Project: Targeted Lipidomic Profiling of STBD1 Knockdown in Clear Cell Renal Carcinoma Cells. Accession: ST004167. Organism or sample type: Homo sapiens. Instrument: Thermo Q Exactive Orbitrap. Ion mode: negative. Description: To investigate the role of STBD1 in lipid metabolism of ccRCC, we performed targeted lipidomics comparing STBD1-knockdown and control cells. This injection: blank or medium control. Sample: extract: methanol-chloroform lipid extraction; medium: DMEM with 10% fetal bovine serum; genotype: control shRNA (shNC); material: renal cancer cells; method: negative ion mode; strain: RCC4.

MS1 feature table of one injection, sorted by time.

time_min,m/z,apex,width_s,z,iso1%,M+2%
0.04,362.8757,3.3e4,17,-,-,-
0.04,207.9757,2.5e4,8,-,-,-
0.04,233.9142,2.2e4,11,-,-,-
0.04,265.8770,2.1e4,12,-,-,-
0.04,376.8509,2.0e4,9,-,-,-
0.04,351.8145,1.9e4,10,-,-,-
0.04,226.9005,1.4e4,17,-,-,-
0.07,369.8424,6.6e4,8,-,-,-
0.07,275.9061,5.2e4,13,-,-,-
0.07,384.8912,4.3e4,8,-,-,-
0.07,278.8532,3.9e4,9,-,-,-
0.07,515.7746,2.5e4,8,-,-,-
0.07,406.8470,2.2e4,17,-,-,-
0.07,234.8554,1.9e4,14,-,-,-
0.07,326.8456,1.8e4,12,-,-,-
0.07,332.6602,1.6e4,11,-,-,-
0.07,325.2176,1.5e4,28,-,-,-
0.09,256.9395,6.4e4,10,-,-,-
0.09,314.8176,5.7e4,11,-,-,-
0.09,232.8584,3.3e4,9,-,-,-
0.09,292.8968,2.2e4,6,-,-,-
0.09,626.7031,2.1e4,11,-,-,-
0.09,308.8267,2.1e4,6,-,-,-
0.09,591.7626,1.8e4,16,-,-,-
0.09,311.8519,1.8e4,15,-,-,-
0.09,327.2177,1.7e4,8,-,-,-
0.09,269.8201,1.7e4,6,-,-,-
0.09,240.9023,1.6e4,15,-,-,-
0.09,257.9134,1.4e4,11,-,-,-
0.12,342.8441,6.5e4,11,-,-,-
0.12,322.8508,5.4e4,9,-,-,-
0.12,225.9599,2.3e4,10,-,-,-
0.12,327.8549,2.0e4,9,-,-,-
0.12,557.8122,1.8e4,10,-,-,-
0.12,253.8372,1.7e4,6,-,-,-
0.12,230.9414,1.4e4,10,-,-,-
0.15,411.8810,3.5e4,18,-,-,-
0.15,228.9443,3.1e4,15,-,-,-
0.15,212.8845,2.5e4,10,-,-,-
0.15,241.8391,1.9e4,15,-,-,-
0.15,203.8359,1.5e4,10,-,-,-
0.18,245.8947,2.3e4,10,-,-,-
0.18,248.8870,1.5e4,6,-,-,-
0.18,208.9727,1.3e4,10,-,-,-
0.20,201.9252,5.3e4,13,-,-,-
0.20,233.8080,3.3e4,13,-,-,-
0.20,243.8991,3.1e4,18,-,-,-
0.20,231.8102,2.8e4,17,-,-,-
0.20,608.8090,2.1e4,10,-,-,-
0.20,657.7493,1.8e4,8,-,-,-
0.20,207.0659,1.0e4,15,-,-,-
0.23,206.7887,3.7e4,8,-,-,-
0.23,204.7910,2.4e4,11,-,-,-
0.23,208.7861,1.6e4,6,-,-,-
0.23,384.8622,1.1e4,10,-,-,-
0.23,210.9492,1.1e4,10,-,-,-
0.26,542.8220,2.3e4,11,-,-,-
0.26,226.9093,1.8e4,21,-,-,-
0.26,456.8617,1.8e4,13,-,-,-
0.26,488.8282,1.3e4,16,-,-,-
0.26,393.8940,1.3e4,8,-,-,-
0.26,439.8882,1.1e4,13,-,-,-
0.26,325.9066,1.1e4,14,-,-,-
0.28,221.8423,5.3e4,10,-,-,-
0.28,462.8785,2.0e4,10,-,-,-
0.28,267.8482,1.5e4,14,-,-,-
0.28,242.9434,1.5e4,10,-,-,-
0.28,216.7803,1.2e4,6,-,-,-
0.28,319.8897,1.0e4,6,-,-,-
0.31,209.8335,1.0e5,10,-,-,-
0.31,219.8451,7.8e4,14,-,-,-
0.31,219.8915,5.0e4,10,-,-,-
0.31,251.7868,4.1e4,6,-,-,-
0.31,265.8509,2.9e4,18,-,-,-
0.31,249.7891,2.6e4,8,-,-,-
0.31,396.8911,1.9e4,22,-,-,-
0.31,255.8220,1.8e4,8,-,-,-
0.31,253.7841,1.7e4,11,-,-,-
0.31,214.7829,1.6e4,10,-,-,-
0.31,222.8298,1.4e4,7,-,-,-
0.31,371.9009,1.3e4,13,-,-,-
0.31,378.9186,1.2e4,6,-,-,-
0.34,353.9268,9.2e4,19,-,-,-
0.34,221.8886,3.9e4,10,-,-,-
0.34,206.8240,2.4e4,26,-,-,-
0.34,241.7578,2.4e4,10,-,-,-
0.34,248.9844,2.3e4,18,-,-,-
0.36,339.8749,6.1e4,8,-,-,-
0.36,235.8272,4.8e4,17,-,-,-
0.36,241.7933,4.7e4,16,-,-,-
0.36,363.9557,4.5e4,22,-,-,-
0.36,355.9238,3.0e4,22,-,-,-
0.36,261.8510,2.0e4,17,-,-,-
0.36,229.9008,1.9e4,10,-,-,-
0.36,201.8017,1.9e4,13,-,-,-
0.36,341.8719,1.8e4,19,-,-,-
0.36,251.8222,1.6e4,17,-,-,-
0.39,343.8982,9.7e4,22,-,-,-
0.39,345.8950,6.1e4,22,-,-,-
0.39,349.9036,2.5e4,19,-,-,-
0.39,211.0973,2.0e4,8,-,-,-
0.39,328.9040,1.9e4,18,-,-,-
0.42,313.8366,5.1e4,19,-,-,-
0.42,229.8539,3.7e4,19,-,-,-
0.42,365.7643,3.2e4,21,-,-,-
0.42,228.7955,2.6e4,24,-,-,-
0.42,325.8086,1.8e4,11,-,-,-
0.42,297.7336,1.8e4,11,-,-,-
0.42,295.7364,1.8e4,14,-,-,-
0.42,237.8243,1.7e4,14,-,-,-
0.42,228.1605,1.7e4,21,-,-,-
0.42,322.8873,1.5e4,8,-,-,-
0.42,301.9044,1.4e4,10,-,-,-
0.44,277.8747,8.7e4,22,-,-,-
0.44,229.8614,6.5e4,16,-,-,-
0.44,274.8959,5.9e4,19,-,-,-
0.44,218.8248,5.3e4,24,-,-,-
0.44,271.9088,4.5e4,19,-,-,-
0.44,244.9137,3.2e4,16,-,-,-
0.44,323.7291,3.0e4,18,-,-,-
0.44,295.8671,3.0e4,21,-,-,-
0.44,279.8722,2.9e4,19,-,-,-
0.44,349.8046,2.8e4,19,-,-,-
0.44,226.9627,2.7e4,21,-,-,-
0.44,316.6994,2.7e4,21,-,-,-
0.44,258.8722,2.5e4,21,-,-,-
0.44,543.7481,2.3e4,16,-,-,-
0.44,367.7621,2.2e4,19,-,-,-
0.44,254.7800,1.2e4,16,-,-,-
0.47,243.9136,1.0e5,21,-,-,-
0.47,216.8459,7.6e4,22,-,-,-
0.47,328.7795,3.0e4,16,-,-,-
0.47,287.8533,3.0e4,24,-,-,-
0.47,220.8328,2.8e4,21,-,-,-
0.47,307.7225,2.7e4,18,-,-,-
0.47,463.8807,2.6e4,21,-,-,-
0.47,267.1968,2.2e4,21,-,-,-
0.47,257.8930,1.7e4,19,-,-,-
0.50,453.8524,1.1e5,21,-,-,-
0.50,518.8015,6.7e4,16,1,41,-
0.50,455.8496,5.2e4,16,-,-,-
0.50,469.9014,4.2e4,21,-,-,-
0.50,213.9185,3.8e4,11,-,-,-
0.50,203.8571,3.7e4,19,-,-,-
0.50,240.9113,3.1e4,18,-,-,-
0.50,229.7925,3.0e4,24,-,-,-
0.50,357.8336,2.8e4,19,-,-,-
0.50,311.2231,2.7e4,35,-,-,-
0.50,577.8581,2.6e4,17,-,-,-
0.50,375.8285,2.4e4,18,-,-,-
0.50,236.1053,2.1e4,22,-,-,-
0.50,440.8655,2.0e4,14,-,-,-
0.50,471.8108,1.9e4,11,-,-,-
0.50,245.8489,1.9e4,14,-,-,-
0.50,476.9151,1.8e4,11,-,-,-
0.50,343.8518,1.5e4,19,-,-,-
0.50,207.1387,1.2e4,14,-,-,-
0.52,385.8859,1.1e5,17,-,-,-
0.52,260.8989,1.1e5,19,1,15,-
0.52,517.8011,1.1e5,17,-,-,-
0.52,441.8287,9.7e4,17,-,-,-
0.52,298.7899,8.1e4,17,-,-,-
0.52,565.8347,7.4e4,17,-,-,-
0.52,284.7818,6.1e4,17,-,-,-
0.52,202.8629,6.0e4,19,-,-,-
0.52,477.9326,5.1e4,19,-,-,-
0.52,591.9100,4.9e4,16,-,-,-
0.52,489.7706,4.8e4,17,-,-,-
0.52,327.8887,4.6e4,21,-,-,-
0.52,213.8512,4.6e4,16,-,-,-
0.52,288.9040,4.3e4,18,-,-,-
0.52,692.8347,4.1e4,14,-,-,-
0.52,221.8299,3.7e4,21,-,-,-
0.52,420.8757,3.3e4,14,-,-,-
0.52,217.8442,3.2e4,11,-,-,-
0.52,487.7730,2.7e4,17,-,-,-
0.52,328.7211,2.5e4,16,-,-,-
0.52,451.8577,2.2e4,10,-,-,-
0.52,330.9965,2.2e4,19,-,-,-
0.52,571.8265,1.9e4,11,-,-,-
0.52,288.9339,1.8e4,22,-,-,-
0.52,510.8683,1.8e4,13,-,-,-
0.52,243.1964,1.7e4,35,-,-,-
0.52,270.2156,1.3e4,27,-,-,-
0.55,298.8934,1.1e5,21,-,-,-
0.55,219.8324,1.1e5,22,-,-,-
0.55,342.8312,6.5e4,17,1,35,-
0.55,284.7895,5.2e4,17,-,-,-
0.55,515.8066,4.0e4,16,-,-,-
0.55,301.9559,3.6e4,19,-,-,-
0.55,304.8993,3.5e4,19,-,-,-
0.55,248.9601,3.4e4,30,-,-,-
0.55,333.8402,2.3e4,19,-,-,-
0.55,376.8895,2.1e4,10,-,-,-
0.55,395.7925,2.1e4,11,-,-,-
0.55,387.2391,2.0e4,27,-,-,-
0.55,344.8987,2.0e4,21,-,-,-
0.55,361.8055,1.9e4,14,-,-,-
0.55,314.8350,1.7e4,19,-,-,-
0.55,205.9879,1.5e4,14,-,-,-
0.58,447.8174,8.7e4,17,-,-,-
0.58,244.8486,5.6e4,19,-,-,-
0.58,416.8822,5.4e4,17,-,-,-
0.58,243.9062,5.2e4,21,-,-,-
0.58,468.9049,4.5e4,19,-,-,-
0.58,374.8938,3.3e4,19,-,-,-
0.58,454.8527,3.3e4,21,-,-,-
0.58,383.8919,2.9e4,17,-,-,-
0.58,218.8494,2.3e4,13,-,-,-
0.58,306.9064,2.1e4,17,-,-,-
0.58,322.7667,2.0e4,19,-,-,-
0.58,316.7791,1.9e4,18,-,-,-
0.60,570.8276,5.8e4,17,-,-,-
0.60,691.8347,4.8e4,16,-,-,-
0.60,200.8462,3.8e4,16,-,-,-
0.60,566.8352,3.4e4,16,-,-,-
0.60,315.7715,2.9e4,16,-,-,-
0.60,321.7683,2.6e4,14,-,-,-
0.60,399.7017,2.5e4,16,-,-,-
0.60,360.8251,2.3e4,17,-,-,-
0.60,578.8578,2.3e4,13,-,-,-
0.60,356.9134,2.0e4,19,-,-,-
0.60,285.7897,2.0e4,11,-,-,-
0.60,200.8441,1.8e4,17,-,-,-
0.60,285.7805,1.7e4,17,-,-,-
0.60,556.8585,1.7e4,8,-,-,-
0.60,424.8188,1.4e4,29,-,-,-
0.63,202.8493,3.7e4,19,-,-,-
0.63,522.9051,3.3e4,18,-,-,-
0.63,281.7872,2.9e4,16,-,-,-
0.63,365.7997,2.8e4,19,-,-,-
0.63,240.8900,2.8e4,17,-,-,-
0.63,258.8953,2.8e4,16,-,-,-
0.63,302.8075,2.4e4,19,-,-,-
0.63,224.8390,1.7e4,17,-,-,-
0.63,328.8875,1.2e4,8,-,-,-
0.66,327.7209,8.9e4,17,-,-,-
0.66,386.8865,5.0e4,17,-,-,-
0.66,400.9387,4.3e4,14,-,-,-
0.66,342.9389,4.0e4,13,-,-,-
0.66,215.8167,2.8e4,22,-,-,-
0.66,442.8294,2.7e4,19,-,-,-
0.66,592.9108,2.7e4,16,-,-,-
0.66,488.8709,2.7e4,16,-,-,-
0.66,442.8809,2.7e4,16,-,-,-
0.66,203.8628,2.7e4,19,-,-,-
0.66,485.8107,2.1e4,11,-,-,-
0.66,427.8134,1.5e4,8,-,-,-
0.71,249.9704,6.2e4,9,-,-,-
0.74,223.8404,7.8e4,20,-,-,-
0.74,206.9724,6.3e4,9,-,-,-
0.76,289.1017,1.1e5,6,-,-,-
0.76,216.9337,6.6e4,8,-,-,-
0.76,233.1029,4.9e4,9,-,-,-
0.79,271.0056,1.1e5,6,-,-,-
0.79,241.1081,2.6e4,11,-,-,-
0.79,215.1650,2.3e4,32,-,-,-
0.81,277.1559,1.1e5,5,-,-,-
0.81,243.1713,1.0e5,5,-,-,-
0.81,498.2282,9.4e4,5,-,-,-
0.81,714.8442,8.7e4,5,-,-,-
0.81,292.9871,8.6e4,5,-,-,-
0.81,317.9515,8.1e4,5,-,-,-
0.81,300.0160,8.1e4,6,-,-,-
0.81,360.9743,7.2e4,5,-,-,-
0.81,302.1012,6.9e4,5,-,-,-
0.81,242.0798,4.8e4,8,-,-,-
0.81,656.1264,4.3e4,5,-,-,-
0.81,257.0525,2.6e4,9,-,-,-
0.84,672.8600,9.9e4,6,-,-,-
0.84,242.0468,8.2e4,5,-,-,-
0.84,265.9763,7.6e4,6,-,-,-
0.84,225.1131,7.4e4,10,-,-,-
0.84,740.8474,7.0e4,5,-,-,-
0.84,362.9383,5.0e4,6,-,-,-
0.84,662.8312,4.7e4,5,-,-,-
0.84,730.8187,4.1e4,8,-,-,-
0.84,430.9256,3.9e4,6,-,-,-
0.84,227.0924,3.4e4,10,-,-,-
0.84,228.1603,2.8e4,13,-,-,-
0.87,400.2133,7.6e4,14,-,-,-
0.87,824.8092,3.8e4,6,-,-,-
0.87,244.9682,3.8e4,6,-,-,-
0.87,814.7793,2.3e4,10,-,-,-
0.87,876.8235,2.2e4,8,-,-,-
0.89,688.8336,5.7e4,10,-,-,-
0.89,756.8210,5.2e4,10,-,-,-
0.89,772.7977,4.9e4,11,-,-,-
0.92,223.0281,7.8e4,16,-,-,-
0.92,856.7562,3.1e4,10,-,-,-
0.92,259.1125,3.1e4,8,-,-,-
0.92,283.1554,1.7e4,6,-,-,-
0.95,568.1416,1.1e5,6,1,26,-
0.95,416.8836,1.1e5,8,-,-,-
0.95,299.0991,9.8e4,5,-,-,-
0.95,241.1445,9.4e4,8,-,-,-
0.95,500.8454,8.5e4,6,-,-,-
0.95,620.8462,8.1e4,10,-,-,-
0.95,568.8328,8.1e4,8,-,-,-
0.95,348.8960,7.8e4,8,-,-,-
0.95,511.2148,7.2e4,8,1,26,-
0.95,532.2339,6.8e4,9,1,51,-
0.95,329.2337,6.3e4,8,-,-,-
0.95,257.1394,6.0e4,8,-,-,-
0.95,321.1282,5.9e4,5,-,-,-
0.95,227.1287,5.8e4,13,-,-,-
0.95,310.9243,5.7e4,16,-,-,-
0.95,242.9369,5.5e4,9,-,-,-
0.95,610.8170,5.4e4,9,-,-,-
0.95,353.2336,4.7e4,8,-,-,-
0.95,390.8808,4.5e4,8,-,-,-
0.95,678.8043,4.2e4,11,-,-,-
0.95,652.7969,3.5e4,11,-,-,-
0.95,746.7921,3.2e4,13,-,-,-
0.95,207.1387,3.2e4,13,-,-,-
0.95,432.8573,3.1e4,6,-,-,-
0.95,720.7846,3.0e4,14,-,-,-
0.95,280.9086,2.6e4,6,-,-,-
0.95,612.8140,2.5e4,10,-,-,-
0.95,473.3069,2.5e4,6,-,-,-
0.95,476.8383,2.2e4,11,-,-,-
0.95,383.1897,2.0e4,8,-,-,-
0.95,247.9828,2.0e4,22,-,-,-
0.95,239.1651,1.7e4,16,-,-,-
0.95,680.8032,1.6e4,8,-,-,-
0.95,976.7576,1.4e4,8,-,-,-
0.97,473.2831,1.1e5,9,1,37,-
0.97,311.2020,9.9e4,9,1,25,-
0.97,253.1445,9.5e4,9,-,-,-
0.97,410.2218,9.5e4,6,-,-,-
0.97,243.1601,9.4e4,13,-,-,-
0.97,892.3138,8.7e4,6,-,-,-
0.97,209.1544,8.6e4,6,-,-,-
0.97,229.1444,8.3e4,9,-,-,-
0.97,512.1144,8.1e4,9,-,-,-
0.97,412.8652,7.5e4,8,-,-,-
0.97,297.1533,6.9e4,6,-,-,-
0.97,270.2077,6.4e4,9,-,-,-
0.97,542.8297,6.3e4,8,-,-,-
0.97,322.8934,6.2e4,8,-,-,-
0.97,377.2339,5.9e4,9,-,-,-
0.97,351.2179,5.8e4,8,-,-,-
0.97,325.2174,5.5e4,11,-,-,-
0.97,285.2073,4.9e4,13,-,-,-
0.97,530.8652,4.9e4,6,-,-,-
0.97,395.2440,4.8e4,8,-,-,-
0.97,269.1313,4.6e4,6,-,-,-
0.97,333.2076,4.5e4,6,-,-,-
0.97,558.8030,3.8e4,8,-,-,-
0.97,267.1604,3.8e4,9,-,-,-
0.97,406.8547,3.8e4,6,-,-,-
0.97,474.8419,3.7e4,8,-,-,-
0.97,375.2180,3.7e4,6,-,-,-
0.97,598.8525,3.6e4,8,-,-,-
0.97,480.8527,3.6e4,9,-,-,-
0.97,539.1191,3.1e4,6,-,-,-
0.97,325.2023,3.0e4,8,-,-,-
0.97,269.1395,3.0e4,8,-,-,-
0.97,666.8374,3.0e4,8,-,-,-
0.97,295.1554,3.0e4,8,-,-,-
0.97,510.7962,2.9e4,8,-,-,-
0.97,410.8637,2.8e4,9,-,-,-
0.97,510.2186,2.8e4,6,-,-,-
0.97,299.1867,2.7e4,14,-,-,-
0.97,217.1442,2.4e4,6,-,-,-
0.97,381.2800,2.4e4,6,-,-,-
0.97,283.2645,2.3e4,21,-,-,-
0.97,460.8659,2.3e4,13,-,-,-
0.97,260.9163,2.2e4,19,-,-,-
0.97,622.8458,2.2e4,8,-,-,-
0.97,269.1762,2.2e4,16,-,-,-
0.97,554.8567,2.2e4,8,-,-,-
0.97,486.8694,2.1e4,6,-,-,-
0.97,314.2421,2.1e4,13,-,-,-
0.97,297.2073,2.0e4,18,-,-,-
0.97,646.7713,1.7e4,8,-,-,-
1.00,396.8912,1.1e5,9,-,-,-
1.00,416.2111,1.1e5,5,-,-,-
1.00,548.0910,8.7e4,9,-,-,-
1.00,306.9194,8.6e4,9,-,-,-
1.00,223.1336,8.2e4,8,-,-,-
1.00,328.9038,7.9e4,8,-,-,-
1.00,394.8918,7.0e4,8,-,-,-
1.00,311.2232,5.2e4,13,-,-,-
1.00,475.1977,5.2e4,6,-,-,-
1.00,374.9068,5.0e4,8,-,-,-
1.00,762.0822,4.9e4,9,-,-,-
1.00,355.1585,4.4e4,14,-,-,-
1.00,328.8104,4.3e4,9,-,-,-
1.00,310.9316,4.2e4,8,-,-,-
1.00,398.8867,4.1e4,9,-,-,-
1.00,342.8729,4.0e4,8,-,-,-
1.00,464.8789,3.8e4,8,-,-,-
1.00,211.1337,3.6e4,14,-,-,-
1.00,344.8778,3.6e4,6,-,-,-
1.00,514.8902,3.6e4,11,-,-,-
1.00,327.2179,3.5e4,13,-,-,-
1.00,642.0816,3.4e4,8,-,-,-
1.00,330.8995,3.3e4,9,-,-,-
1.00,426.8348,3.2e4,9,-,-,-
